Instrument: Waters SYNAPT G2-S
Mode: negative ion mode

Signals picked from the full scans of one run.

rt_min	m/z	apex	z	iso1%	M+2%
0.74	157.014	6.8e2	-	-	-
0.74	293.052	5.7e2	-	-	-
0.74	307.066	3.8e2	-	-	-
0.77	188.056	2.3e3	-	-	-
0.77	245.029	1.8e3	-	-	-
0.77	252.054	1.5e3	-	-	-
0.77	329.061	8.5e2	-	-	-
0.77	236.022	6.7e2	-	-	-
0.79	458.954	3.1e3	-	-	-
0.79	235.039	1.9e3	-	-	-
0.79	492.958	1.8e3	-	-	-
0.79	427.006	1.6e3	-	-	-
0.79	650.978	1.5e3	-	-	-
0.79	310.967	1.3e3	-	-	-
0.79	257.982	1.0e3	-	-	-
0.79	111.195	8.4e2	-	-	-
0.79	480.937	8.2e2	-	-	-
0.79	111.249	7.9e2	-	-	-
0.79	473.910	7.7e2	-	-	-
0.79	540.948	7.4e2	-	-	-
0.79	1087.281	6.2e2	-	-	-
0.79	111.230	5.9e2	-	-	-
0.79	857.233	5.6e2	-	-	-
0.79	326.942	5.6e2	-	-	-
0.79	672.956	5.4e2	-	-	-
0.79	232.986	4.0e2	-	-	-
0.79	457.936	3.9e2	-	-	-
0.79	112.988	3.7e2	-	-	-
0.79	111.100	3.5e2	-	-	-
0.80	1181.333	4.1e3	1	34	14
0.80	442.981	4.1e3	1	10	-
0.80	635.005	2.2e3	1	28	-
0.80	191.376	1.5e3	-	-	-
0.80	191.345	1.4e3	-	-	-
0.80	111.211	1.3e3	-	-	-
0.80	191.364	9.8e2	-	-	-
0.80	619.032	8.4e2	-	-	-
0.80	191.403	7.9e2	-	-	-
0.80	111.219	7.9e2	-	-	-
0.80	191.443	6.9e2	-	-	-
0.80	191.358	6.2e2	-	-	-
0.80	191.320	5.8e2	-	-	-
0.80	191.431	4.7e2	-	-	-
0.80	191.304	4.4e2	-	-	-
0.80	191.296	4.3e2	-	-	-
0.80	880.954	3.6e2	-	-	-
0.82	130.023	2.1e3	-	-	-
0.82	191.423	1.6e3	-	-	-
0.82	191.438	1.1e3	-	-	-
0.82	613.017	7.2e2	-	-	-
0.82	111.242	6.9e2	-	-	-
0.82	111.255	5.7e2	-	-	-
0.82	191.290	5.2e2	-	-	-
0.82	359.155	4.6e2	-	-	-
0.82	433.958	4.5e2	-	-	-
0.82	111.260	4.4e2	-	-	-
0.82	111.273	4.1e2	-	-	-
0.84	464.962	9.6e2	-	-	-
0.84	191.408	8.6e2	-	-	-
0.84	391.029	5.3e2	-	-	-
0.84	925.164	3.3e2	-	-	-
0.84	496.912	3.1e2	-	-	-
0.85	347.038	2.4e3	-	-	-
0.85	489.069	1.9e3	-	-	-
0.85	271.056	1.7e3	-	-	-
0.85	103.040	1.3e3	-	-	-
0.85	208.029	1.3e3	-	-	-
0.85	505.042	1.2e3	-	-	-
0.85	251.077	8.5e2	-	-	-
0.85	346.071	7.2e2	-	-	-
0.85	348.085	6.9e2	-	-	-
0.85	361.034	5.1e2	-	-	-
0.85	581.035	4.4e2	-	-	-
0.87	273.027	4.5e3	-	-	-
0.87	428.041	4.0e3	1	20	13
0.87	397.001	1.3e3	-	-	-
0.87	290.087	9.7e2	-	-	-
0.89	210.044	4.8e3	-	-	-
0.89	199.024	4.3e3	-	-	-
0.89	257.113	4.0e3	1	13	-
0.89	155.035	3.8e3	-	-	-
0.89	362.049	3.4e3	-	-	-
0.89	111.020	2.5e3	-	-	-
0.89	145.014	1.8e3	-	-	-
0.89	189.981	1.7e3	-	-	-
0.89	127.040	1.6e3	-	-	-
0.89	145.025	1.6e3	-	-	-
0.89	359.046	1.4e3	-	-	-
0.89	263.022	1.3e3	-	-	-
0.89	182.997	8.9e2	-	-	-
0.89	236.971	8.0e2	-	-	-
0.89	112.040	6.7e2	-	-	-
0.89	216.051	5.3e2	-	-	-
0.89	302.097	3.2e2	-	-	-
0.91	124.040	3.4e3	-	-	-
0.91	389.106	2.2e3	-	-	-
0.91	191.001	2.1e3	-	-	-
0.91	323.043	2.1e3	-	-	-
0.91	130.051	2.1e3	-	-	-
0.91	329.086	1.9e3	-	-	-
0.91	218.012	1.5e3	-	-	-
0.91	160.061	1.4e3	-	-	-
0.91	268.048	1.4e3	-	-	-
0.91	206.013	1.2e3	-	-	-
0.91	173.057	7.8e2	-	-	-
0.91	253.046	5.5e2	-	-	-
0.91	317.049	4.7e2	-	-	-
0.91	339.032	4.2e2	-	-	-
0.91	114.056	3.3e2	-	-	-
0.91	248.022	2.9e2	-	-	-
0.92	247.002	4.7e3	-	-	-
0.92	128.035	4.5e3	-	-	-
0.92	373.037	1.4e3	1	14	-
0.92	551.158	1.3e3	-	-	-
0.92	206.048	1.2e3	-	-	-
0.92	141.019	1.1e3	-	-	-
0.92	279.017	8.2e2	-	-	-
0.92	234.991	6.9e2	-	-	-
0.92	142.051	5.9e2	-	-	-
0.92	172.061	5.6e2	-	-	-
0.92	184.986	5.2e2	-	-	-
0.92	224.058	3.5e2	-	-	-
0.95	244.975	2.1e3	-	-	-
0.95	165.019	1.8e3	-	-	-
0.95	359.029	1.7e3	-	-	-
0.95	227.022	1.1e3	-	-	-
0.95	252.018	9.1e2	-	-	-
0.95	189.004	7.8e2	-	-	-
0.95	184.958	7.3e2	-	-	-
0.95	389.010	6.1e2	-	-	-
0.95	406.031	5.5e2	-	-	-
0.95	531.202	4.4e2	-	-	-
0.95	266.033	3.9e2	-	-	-
0.95	260.969	3.7e2	-	-	-
0.97	387.016	4.1e3	-	-	-
0.97	369.005	3.9e3	1	13	-
0.97	347.024	2.4e3	-	-	-
0.97	384.977	1.9e3	-	-	-
0.97	435.955	1.8e3	-	-	-
0.97	402.988	1.7e3	-	-	-
0.97	170.046	1.6e3	-	-	-
0.97	325.016	1.6e3	-	-	-
0.97	343.026	1.3e3	-	-	-
0.97	424.971	5.7e2	-	-	-
0.97	408.996	3.5e2	-	-	-
0.97	141.965	3.2e2	-	-	-
0.99	477.121	3.9e3	1	25	-
0.99	216.098	2.6e3	-	-	-
0.99	322.892	2.1e3	-	-	-
0.99	306.919	2.0e3	-	-	-
0.99	219.992	1.6e3	-	-	-
0.99	284.937	1.1e3	-	-	-
0.99	222.044	1.1e3	-	-	-
0.99	338.048	8.7e2	-	-	-
0.99	324.890	3.9e2	-	-	-
0.99	213.002	3.0e2	-	-	-
0.99	123.009	2.8e2	-	-	-
0.99	194.991	2.6e2	-	-	-
0.99	340.987	2.5e2	-	-	-
1.00	419.117	2.6e3	1	26	-
1.00	245.011	2.2e3	-	-	-
1.00	232.987	2.1e3	-	-	-
1.00	206.996	2.1e3	-	-	-
1.00	331.065	1.5e3	-	-	-
1.00	303.082	1.1e3	-	-	-
1.00	116.035	3.6e2	-	-	-
1.00	336.038	3.3e2	-	-	-
1.00	353.049	2.6e2	-	-	-
1.02	611.037	4.3e3	-	-	-
1.02	281.026	4.3e3	1	13	-
1.02	150.042	2.0e3	-	-	-
1.02	141.019	1.5e3	-	-	-
1.02	297.001	1.4e3	-	-	-
1.02	399.935	8.7e2	-	-	-
1.02	195.033	7.5e2	-	-	-
1.02	234.007	6.2e2	-	-	-
1.02	207.015	5.6e2	-	-	-
1.02	417.033	5.6e2	-	-	-
1.02	150.971	3.8e2	-	-	-
1.02	126.056	3.2e2	-	-	-
1.02	250.038	2.7e2	-	-	-
1.04	455.083	4.6e3	1	19	-
1.04	233.012	3.8e3	-	-	-
1.04	418.107	3.5e3	-	-	-
1.04	470.090	2.9e3	-	-	-
1.04	622.167	2.6e3	-	-	-
1.04	168.981	1.4e3	-	-	-
1.04	135.030	1.4e3	-	-	-
1.04	145.014	1.1e3	-	-	-
1.04	406.960	7.9e2	-	-	-
1.04	295.059	5.6e2	-	-	-
1.04	400.099	5.5e2	-	-	-
1.04	390.987	4.3e2	-	-	-
1.04	570.111	3.1e2	-	-	-
1.04	227.936	2.7e2	-	-	-
1.05	477.084	3.2e3	-	-	-
1.05	315.071	1.6e3	-	-	-
1.05	173.082	1.6e3	-	-	-
1.05	259.045	1.3e3	-	-	-
1.05	144.066	1.2e3	-	-	-
1.05	324.074	9.7e2	-	-	-
1.05	321.081	7.7e2	-	-	-
1.05	472.146	7.3e2	-	-	-
1.05	133.051	6.4e2	-	-	-
1.05	383.115	5.7e2	-	-	-
1.05	497.098	4.5e2	-	-	-
1.05	274.985	3.8e2	-	-	-
1.05	499.066	3.7e2	-	-	-
1.05	340.060	2.9e2	-	-	-
1.07	142.051	2.4e3	-	-	-
1.07	364.124	1.5e3	-	-	-
1.07	100.040	1.3e3	-	-	-
1.07	382.135	1.2e3	-	-	-
1.07	358.025	1.1e3	-	-	-
1.07	202.072	7.0e2	-	-	-
1.07	228.996	2.7e2	-	-	-
1.07	297.020	2.6e2	-	-	-
1.09	160.061	2.7e3	-	-	-
1.09	279.071	2.2e3	-	-	-
1.09	180.066	2.2e3	-	-	-
1.09	201.088	2.1e3	-	-	-
1.09	551.156	1.1e3	-	-	-
1.09	231.098	9.6e2	-	-	-
1.09	439.062	8.1e2	-	-	-
1.09	382.043	2.8e2	-	-	-
1.11	113.024	3.6e3	-	-	-
1.11	297.978	3.2e3	-	-	-
1.11	351.118	3.0e3	1	17	-
1.11	234.991	2.2e3	-	-	-
1.11	199.007	1.9e3	-	-	-
1.11	230.067	1.1e3	-	-	-
1.11	131.035	1.0e3	-	-	-
1.11	296.116	9.8e2	-	-	-
1.11	314.016	3.4e2	-	-	-
1.11	292.049	3.3e2	-	-	-
1.11	357.039	2.6e2	-	-	-
1.13	418.106	2.4e3	-	-	-
1.13	217.034	2.2e3	-	-	-
1.13	257.077	2.1e3	-	-	-
1.13	424.046	1.8e3	-	-	-
1.13	155.034	1.2e3	-	-	-
1.13	199.024	1.1e3	-	-	-
1.13	218.996	1.0e3	-	-	-
1.13	190.965	9.8e2	-	-	-
1.13	396.051	9.7e2	-	-	-
1.13	203.997	9.6e2	-	-	-
1.13	314.098	9.3e2	-	-	-
1.13	203.103	9.2e2	-	-	-
1.13	191.056	7.9e2	-	-	-
1.13	310.059	6.3e2	-	-	-
1.13	127.040	6.3e2	-	-	-
1.13	291.107	5.5e2	-	-	-
1.13	282.063	5.5e2	-	-	-
1.13	206.048	5.2e2	-	-	-
1.13	203.973	4.3e2	-	-	-
1.13	232.027	3.9e2	-	-	-
1.15	217.976	2.8e3	-	-	-
1.15	173.986	2.7e3	-	-	-
1.15	272.040	2.0e3	-	-	-
1.15	295.102	1.7e3	1	22	-
1.15	188.986	1.3e3	-	-	-
1.15	257.027	1.2e3	-	-	-
1.15	188.002	1.1e3	-	-	-
1.15	225.051	1.0e3	-	-	-
1.15	368.057	9.9e2	-	-	-
1.15	128.071	9.2e2	-	-	-
1.15	287.039	9.0e2	-	-	-
1.15	103.040	8.9e2	-	-	-
1.15	286.103	8.3e2	-	-	-
1.15	193.034	7.6e2	-	-	-
1.15	186.040	7.3e2	-	-	-
1.15	327.080	6.7e2	-	-	-
1.15	299.037	6.5e2	-	-	-
1.15	138.020	5.9e2	-	-	-
1.15	513.189	5.0e2	-	-	-
1.15	214.017	4.6e2	-	-	-
1.15	325.053	4.3e2	-	-	-
1.17	634.063	4.0e3	-	-	-
1.17	142.051	3.6e3	-	-	-
1.17	357.085	2.3e3	-	-	-
1.17	100.040	1.8e3	-	-	-
1.17	325.010	1.8e3	-	-	-
1.17	286.001	1.6e3	-	-	-
1.17	300.070	1.6e3	-	-	-
1.17	181.012	9.7e2	-	-	-
1.17	222.044	9.4e2	-	-	-
1.17	280.084	7.1e2	-	-	-
1.17	312.070	4.8e2	-	-	-
1.17	270.059	4.4e2	-	-	-
1.19	302.087	4.6e3	-	-	-
1.19	130.051	2.1e3	-	-	-
1.19	273.951	1.1e3	-	-	-
1.19	281.124	1.0e3	-	-	-
1.19	183.028	9.8e2	-	-	-
1.19	602.236	9.1e2	-	-	-
1.19	232.082	8.7e2	-	-	-
1.19	262.038	7.5e2	-	-	-
1.19	234.043	6.9e2	-	-	-
1.19	211.001	6.3e2	-	-	-
1.19	218.048	5.5e2	-	-	-
1.19	304.102	5.5e2	-	-	-
1.19	203.019	4.8e2	-	-	-
1.19	236.970	4.2e2	-	-	-
1.19	129.055	4.1e2	-	-	-
1.19	407.026	4.0e2	-	-	-
1.19	247.080	3.9e2	-	-	-
1.19	284.087	3.7e2	-	-	-
1.19	153.020	3.7e2	-	-	-
1.20	200.056	4.1e3	-	-	-
1.20	267.108	3.9e3	-	-	-
1.20	101.024	1.7e3	-	-	-
1.20	156.066	1.1e3	-	-	-
1.20	355.065	8.0e2	-	-	-
1.20	395.106	6.7e2	-	-	-
1.20	335.042	5.4e2	-	-	-
1.20	246.098	4.4e2	-	-	-
1.20	121.029	4.1e2	-	-	-
1.20	151.984	2.8e2	-	-	-
1.20	486.180	2.6e2	-	-	-
1.20	341.146	2.5e2	-	-	-
1.20	216.087	2.5e2	-	-	-
1.22	218.067	3.3e3	-	-	-
1.22	162.022	2.2e3	1	11	-
1.22	329.049	1.5e3	-	-	-
1.22	170.046	1.4e3	-	-	-
1.22	227.103	1.3e3	-	-	-
1.22	397.026	1.2e3	-	-	-
1.22	252.029	9.8e2	-	-	-
1.22	272.077	8.1e2	-	-	-
1.22	477.080	6.6e2	-	-	-
1.22	365.042	5.9e2	-	-	-
1.22	126.056	5.1e2	-	-	-
1.22	206.038	4.8e2	-	-	-
1.22	328.066	4.6e2	-	-	-
1.22	279.016	4.0e2	-	-	-
1.22	299.924	3.2e2	-	-	-
1.24	289.055	4.9e3	-	-	-
1.24	402.993	3.3e3	-	-	-
1.24	418.966	2.5e3	-	-	-
1.24	308.079	2.3e3	-	-	-
1.24	403.096	1.2e3	-	-	-
1.24	528.094	9.2e2	-	-	-
1.24	363.086	5.8e2	-	-	-
1.24	323.035	5.4e2	-	-	-
1.24	315.070	5.3e2	-	-	-
1.24	629.049	4.5e2	-	-	-
1.24	429.121	4.4e2	-	-	-
1.24	226.036	3.7e2	-	-	-
1.25	172.061	1.8e3	-	-	-
1.25	184.060	1.6e3	-	-	-
1.25	158.925	1.0e3	-	-	-
1.25	362.047	8.9e2	-	-	-
1.25	365.154	5.1e2	-	-	-
1.25	499.066	3.8e2	-	-	-
1.27	188.986	3.4e3	-	-	-
1.27	493.080	2.8e3	-	-	-
1.27	471.922	1.8e3	-	-	-
1.27	165.021	1.5e3	-	-	-
1.27	167.035	1.5e3	-	-	-
1.27	148.973	1.5e3	-	-	-
1.27	217.989	1.2e3	-	-	-
1.27	201.998	6.1e2	-	-	-
1.27	136.040	4.7e2	-	-	-
1.27	123.008	4.5e2	-	-	-
1.27	543.910	3.0e2	-	-	-
1.29	143.035	3.7e3	1	7	-
1.29	320.934	3.2e3	1	13	10
1.29	520.066	2.7e3	-	-	-
1.29	657.092	2.6e3	1	27	-
1.29	281.027	2.4e3	-	-	-
1.29	336.908	2.4e3	-	-	-
1.29	369.004	1.7e3	-	-	-
1.29	476.076	1.4e3	-	-	-
1.29	536.040	1.2e3	-	-	-
1.29	326.076	1.1e3	-	-	-
1.29	139.040	1.0e3	-	-	-
1.29	298.952	9.9e2	-	-	-
1.29	614.235	9.6e2	-	-	-
1.29	117.055	9.4e2	-	-	-
1.29	148.040	8.2e2	-	-	-
1.29	343.065	7.8e2	-	-	-
1.29	134.047	6.5e2	-	-	-
1.29	297.001	4.4e2	-	-	-
1.32	344.037	4.7e3	-	-	-
1.32	481.066	3.2e3	-	-	-
1.32	202.071	2.1e3	-	-	-
1.32	231.991	1.2e3	-	-	-
1.32	406.960	9.2e2	-	-	-
1.32	308.097	6.9e2	-	-	-
1.32	130.087	6.7e2	-	-	-
1.32	295.129	5.4e2	-	-	-
1.32	357.043	4.9e2	-	-	-
1.32	313.054	4.4e2	-	-	-
1.32	124.016	4.1e2	-	-	-
1.32	158.082	2.8e2	-	-	-
1.33	258.991	4.0e3	-	-	-
1.33	383.117	2.6e3	-	-	-
1.33	232.028	1.9e3	-	-	-
1.33	337.077	1.4e3	-	-	-
1.33	343.913	1.0e3	-	-	-
